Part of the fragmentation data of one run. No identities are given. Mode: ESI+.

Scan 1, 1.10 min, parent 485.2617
468.363 <999> 468.253 <194> 455.171 <144> 449.271 <143> 392.740 <222> 328.204 <468> 327.204 <406> 324.322 <40> 301.139 <156> 284.187 <38> 177.111 <60> 134.093 <182> 133.085 <363> 119.087 <73> 103.128 <68> 90.061 <64> 89.113 <301> 88.112 <853> 88.078 <63> 71.066 <74> 71.058 <327> 59.071 <104> 59.062 <262>

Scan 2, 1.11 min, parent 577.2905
577.291 <485> 560.392 <36> 519.327 <999> 518.331 <111> 501.312 <46> 387.205 <21> 185.077 <24> 184.071 <121> 104.106 <21> 59.062 <40>

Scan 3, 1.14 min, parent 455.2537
455.256 <999> 438.358 <7> 263.128 <8> 59.062 <366>

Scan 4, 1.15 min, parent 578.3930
578.394 <164> 520.341 <999> 502.331 <38> 184.073 <377>

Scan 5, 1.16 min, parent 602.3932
602.395 <180> 544.342 <999> 526.332 <39> 184.073 <305>

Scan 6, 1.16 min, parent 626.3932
626.394 <152> 568.341 <999> 550.329 <50> 184.072 <167>

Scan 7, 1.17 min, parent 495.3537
493.747 <31> 477.318 <466> 418.244 <27> 312.259 <48> 258.110 <24> 185.076 <305> 184.073 <999> 124.999 <54> 105.110 <59> 104.107 <174> 86.097 <41>

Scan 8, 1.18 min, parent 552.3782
552.378 <153> 494.325 <999> 476.317 <60> 184.072 <128> 104.106 <26>

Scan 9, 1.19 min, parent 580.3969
580.399 <158> 550.299 <45> 542.323 <29> 522.345 <999> 521.344 <160> 302.142 <31> 301.141 <32> 186.079 <46> 185.076 <73> 184.072 <200>

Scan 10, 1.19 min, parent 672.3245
672.327 <739> 655.319 <222> 614.194 <24> 614.159 <24> 612.302 <117> 599.263 <30> 599.240 <26> 590.321 <999> 531.250 <352> 509.206 <177> 407.254 <35> 104.106 <33>

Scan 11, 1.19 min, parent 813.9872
813.981 <874> 591.339 <44> 591.307 <52> 590.329 <303> 568.333 <182> 567.319 <171> 566.319 <764> 544.339 <228> 543.332 <120> 542.320 <999> 540.304 <58> 531.266 <88> 520.333 <81> 518.305 <37> 517.309 <183> 516.310 <396> 507.238 <108> 494.327 <123> 484.251 <55> 483.255 <181> 483.235 <92> 458.229 <38> 457.226 <124> 184.075 <77> 146.982 <46> 104.107 <36>

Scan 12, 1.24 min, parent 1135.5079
1135.511 <999> 1132.033 <7> 671.438 <10> 616.175 <44> 591.327 <8> 590.320 <6> 568.340 <159> 567.327 <6> 566.319 <7> 550.316 <5> 184.073 <19>

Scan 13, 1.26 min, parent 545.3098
543.610 <46> 527.333 <467> 258.110 <21> 185.075 <398> 184.072 <999> 124.999 <65> 105.110 <36> 104.107 <137> 86.096 <37>

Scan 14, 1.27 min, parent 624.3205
624.324 <824> 564.303 <80> 564.244 <44> 542.321 <999> 503.191 <132> 483.250 <363> 461.203 <192> 337.271 <26> 146.980 <29> 104.106 <23>

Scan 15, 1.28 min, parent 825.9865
825.984 <522> 591.323 <48> 590.321 <490> 568.337 <74> 567.327 <35> 566.322 <364> 544.326 <21> 543.324 <57> 542.322 <999> 531.271 <38> 531.246 <87> 520.354 <64> 520.324 <24> 507.251 <107> 483.249 <224> 104.106 <27>

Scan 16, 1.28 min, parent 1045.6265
1045.638 <942> 568.343 <80> 544.338 <244> 526.355 <23> 520.340 <999> 502.327 <22> 184.072 <35>

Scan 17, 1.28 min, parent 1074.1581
1074.154 <999> 1063.676 <170> 1062.739 <10> 1062.665 <270> 1061.658 <387> 1060.679 <12> 1059.620 <15> 1039.673 <123> 823.472 <9> 811.470 <22> 568.349 <24> 567.338 <14> 567.309 <16> 566.326 <105> 545.342 <20> 544.340 <86> 543.317 <94> 542.325 <266> 526.337 <10> 521.349 <37> 520.338 <113> 508.260 <14> 483.245 <40>

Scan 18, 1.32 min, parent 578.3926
578.393 <143> 520.340 <999> 502.330 <73> 184.073 <161> 104.107 <21>

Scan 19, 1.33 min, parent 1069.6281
1069.637 <999> 568.339 <323> 550.344 <14> 544.340 <639> 543.326 <27> 542.322 <30> 526.336 <20> 184.073 <14>

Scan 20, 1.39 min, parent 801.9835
801.983 <344> 566.321 <34> 543.325 <37> 542.321 <999> 520.343 <57> 518.330 <21> 483.247 <185>

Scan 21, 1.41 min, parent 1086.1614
1086.156 <999> 1062.672 <148> 1062.635 <61> 1061.655 <174> 1039.663 <98> 590.323 <39> 567.327 <259> 566.323 <529> 543.323 <244> 542.321 <648> 520.345 <48> 508.256 <37> 507.248 <153> 484.258 <56> 483.250 <160>

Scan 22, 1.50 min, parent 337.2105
337.212 <574> 279.094 <103> 201.051 <27> 59.062 <999>

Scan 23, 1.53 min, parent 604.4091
604.405 <178> 546.356 <999> 528.344 <48> 184.072 <149>

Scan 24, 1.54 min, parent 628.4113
628.408 <167> 570.355 <999> 552.345 <45> 497.344 <51> 496.338 <48> 184.072 <137>

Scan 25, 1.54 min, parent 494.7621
478.328 <177> 476.334 <88> 476.309 <88> 185.078 <147> 184.071 <999> 104.105 <186>

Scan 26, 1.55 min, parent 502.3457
502.352 <999> 485.354 <65> 484.283 <47> 443.274 <369> 399.251 <39> 361.275 <129> 359.217 <10> 330.287 <11> 313.276 <45> 291.232 <12> 209.119 <10> 161.020 <11> 133.086 <14> 104.106 <27>

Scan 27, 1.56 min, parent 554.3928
554.394 <142> 496.340 <999> 478.331 <92> 184.074 <156> 104.107 <29>

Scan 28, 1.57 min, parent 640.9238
640.921 <336> 636.212 <72> 633.185 <96> 534.277 <197> 526.807 <999> 526.319 <65> 526.302 <344> 262.076 <61> 104.107 <168> 86.099 <35>

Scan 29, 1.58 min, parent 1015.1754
1013.660 <456> 1012.438 <57> 991.675 <293> 520.331 <432> 519.326 <999> 518.321 <978> 496.344 <214> 461.250 <45> 460.252 <234> 459.250 <282>

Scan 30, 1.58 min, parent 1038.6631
1038.660 <999> 1014.715 <7> 1014.666 <23> 1013.654 <288> 569.347 <7> 568.342 <56> 543.321 <27> 542.329 <12> 519.321 <20> 518.321 <173> 459.253 <14>

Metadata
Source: Mus musculus
Run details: strain: C57BL/6; material: plasma; time: 24 weeks of age; treatment: control diet
Title: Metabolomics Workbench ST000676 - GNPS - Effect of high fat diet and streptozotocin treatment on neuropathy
